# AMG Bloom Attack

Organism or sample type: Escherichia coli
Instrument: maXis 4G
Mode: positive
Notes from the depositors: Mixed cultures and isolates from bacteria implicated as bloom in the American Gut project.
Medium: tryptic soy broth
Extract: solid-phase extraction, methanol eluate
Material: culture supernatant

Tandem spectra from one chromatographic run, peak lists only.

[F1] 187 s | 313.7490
strong (>30%): 116.0990 178.1055 206.1086 273.2037 301.2060
medium (5-30%): 86.1176 160.0903 179.1085 183.1961 188.0935 205.1246 274.2065 302.2102
weak (<5%): 132.0892

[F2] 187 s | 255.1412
strong (>30%): 181.1213 227.1387 255.1410
medium (5-30%): 154.1047 155.1030 182.1070 182.1262 209.1230 228.1418 237.1253
weak (<5%): 179.1049 180.1153 210.1251

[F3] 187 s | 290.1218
strong (>30%): 216.0657 244.1044 290.1224
medium (5-30%): 160.0846 199.0719 210.1059 217.0699 227.0747 245.1062
weak (<5%): 171.0703 189.0459 211.1176 218.0828 246.1020

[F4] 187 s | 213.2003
strong (>30%): 213.1999
medium (5-30%): 86.1155 185.2077
weak (<5%): 87.1181 98.0842 109.1312 115.1245 132.1275 140.1783 142.1014 155.1159 184.1986 186.1974 196.1235

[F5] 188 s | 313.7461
strong (>30%): 116.0983 178.1050 206.1071 273.2023 301.2047
medium (5-30%): 86.1162 117.1022 160.0900 179.1069 183.1938 188.0912 207.1080 274.2046 302.2056

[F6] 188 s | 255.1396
strong (>30%): 181.1206 227.1376 255.1389
medium (5-30%): 153.0935 154.1017 155.1042 209.1226 228.1398 237.1248
weak (<5%): 147.1273 179.1014 180.1097 182.1163 210.1260

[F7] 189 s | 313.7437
strong (>30%): 116.0975 178.1039 206.1045 273.2003 301.2025
medium (5-30%): 86.1160 117.1002 160.0889 179.1066 183.1925 188.0892 274.2024 302.2043
weak (<5%): 217.1246

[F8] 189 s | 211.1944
strong (>30%): 211.1949
medium (5-30%): 86.1165 98.0818 138.1612 154.1090 183.1934
weak (<5%): 110.0839 114.1141 153.1043 155.1229 155.1904 166.1648 181.1254 183.1330

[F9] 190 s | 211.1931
strong (>30%): 211.1931
medium (5-30%): 86.1150 183.1891
weak (<5%): 84.1020 98.0813 114.1173 127.1164 141.1313 154.1081 155.1157 167.1604 182.1567 192.1836 209.1418

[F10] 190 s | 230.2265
strong (>30%): 86.1148 132.1308
medium (5-30%): 99.1023 133.1343 181.1400 184.2107 230.2264

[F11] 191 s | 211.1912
strong (>30%): 211.1911
medium (5-30%): 86.1135 98.0820 154.1081 183.1896
weak (<5%): 87.1164 114.1049 114.1169 123.1192 133.1288 138.1541 141.0900 166.1604 182.1557

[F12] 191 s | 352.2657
strong (>30%): 179.1579 235.1602 352.2658
medium (5-30%): 123.0821 137.1379 180.1615 194.1614 236.1634
weak (<5%): 279.2704 307.2727

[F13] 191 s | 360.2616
strong (>30%): 244.1831 253.2552 270.2108 281.2435 282.2148 288.2356 300.2256 358.3298 360.2617
medium (5-30%): 103.0640 148.1096 155.1060 182.1393 223.2303

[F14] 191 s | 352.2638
strong (>30%): 235.1588 352.2629
medium (5-30%): 179.1557 194.1578 236.1631
weak (<5%): 123.0814 279.2651

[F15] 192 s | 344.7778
strong (>30%): 130.0756 209.1914 221.2132 227.1529 234.1978 244.1748 249.2114
medium (5-30%): 86.1127 102.0755 153.1325 158.1311 193.2117 215.1755 223.2213

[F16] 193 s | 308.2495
strong (>30%): 136.1049 165.0883 182.1207
medium (5-30%): 91.0721 119.0729 123.0706 137.1074 142.0077 147.0698 183.1214 192.1805 203.0689 204.0712 220.0311

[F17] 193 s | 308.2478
strong (>30%): 136.1024 182.1176 203.0688 220.0324 261.0692
medium (5-30%): 87.0061 123.0677 127.1380 137.1046 142.0051 165.0873 175.0681 183.1222 192.1771

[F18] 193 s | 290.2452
strong (>30%): 248.1902 290.2461
medium (5-30%): 148.1162 168.0860 176.1172 204.1204 205.1242 247.1795 249.1918
weak (<5%): 135.0827 136.0890 164.1145 177.1215 288.2281

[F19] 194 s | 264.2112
strong (>30%): 120.1036 166.1185
medium (5-30%): 99.1008 121.1076 167.1223
weak (<5%): 131.0731 218.1927

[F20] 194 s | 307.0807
strong (>30%): 203.0678 261.0657 307.0798
medium (5-30%): 142.0035 182.1156 204.0707 220.0299 221.0343
weak (<5%): 87.0064 120.0677 136.1070 175.0635 262.0652 263.0756

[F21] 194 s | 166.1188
strong (>30%): 120.1028
medium (5-30%): 84.9749 96.0983 103.0742 111.1398 121.1069 123.1111 124.1467 137.1320 138.1517 139.1501 166.1181
weak (<5%): 114.0684 154.1084

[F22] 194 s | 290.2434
strong (>30%): 248.1876 290.2433
medium (5-30%): 86.1110 110.0947 116.0901 144.0716 148.1195 159.1266 176.1207 204.1154 234.2417 247.1779 249.1870 288.2241

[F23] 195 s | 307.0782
strong (>30%): 220.0281 307.0771
medium (5-30%): 142.0019 158.0997 172.1176 175.0673 203.0659 216.1168 229.0841 261.0645 262.1792 263.0801
weak (<5%): 91.0689 130.0883

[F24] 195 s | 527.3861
strong (>30%): 200.1076 271.1948 299.1941
medium (5-30%): 172.1080 201.1105 229.1985 272.1976 300.1986
weak (<5%): 185.0800

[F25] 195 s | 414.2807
strong (>30%): 169.1072 414.2787
medium (5-30%): 130.0882 136.1358 144.1059 170.0964 182.1518 188.1061 215.1251 247.1873 299.1794 340.2667 368.2656 386.2812

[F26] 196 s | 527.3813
strong (>30%): 200.1064 229.1949 271.1935 299.1926
medium (5-30%): 145.0914 172.1065 201.1098 230.2009 272.1956 300.1961
weak (<5%): 130.0881 144.1066

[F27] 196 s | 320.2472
strong (>30%): 116.0907 166.0834 183.1799 192.1114 220.1132 256.2394 287.2007 288.2093 315.1992
medium (5-30%): 86.1119 147.0819 149.0450 175.1078 202.0977

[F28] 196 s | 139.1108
strong (>30%): 139.1115
medium (5-30%): 108.0861 109.0936 121.0968
weak (<5%): 110.1085 111.1110 122.0932

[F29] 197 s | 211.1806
strong (>30%): 211.1805
medium (5-30%): 86.1099 98.0774
weak (<5%): 87.1155 93.0590 97.0731 114.1109 119.1041 138.1507 154.0996 158.1023 183.1780 193.1185 194.1482

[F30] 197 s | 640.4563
strong (>30%): 183.1805 192.1090 211.1805 220.1092 287.2012 315.1996 326.2628 412.2672
medium (5-30%): 116.0896 174.0978 202.0944 288.2030 360.2546 525.3726
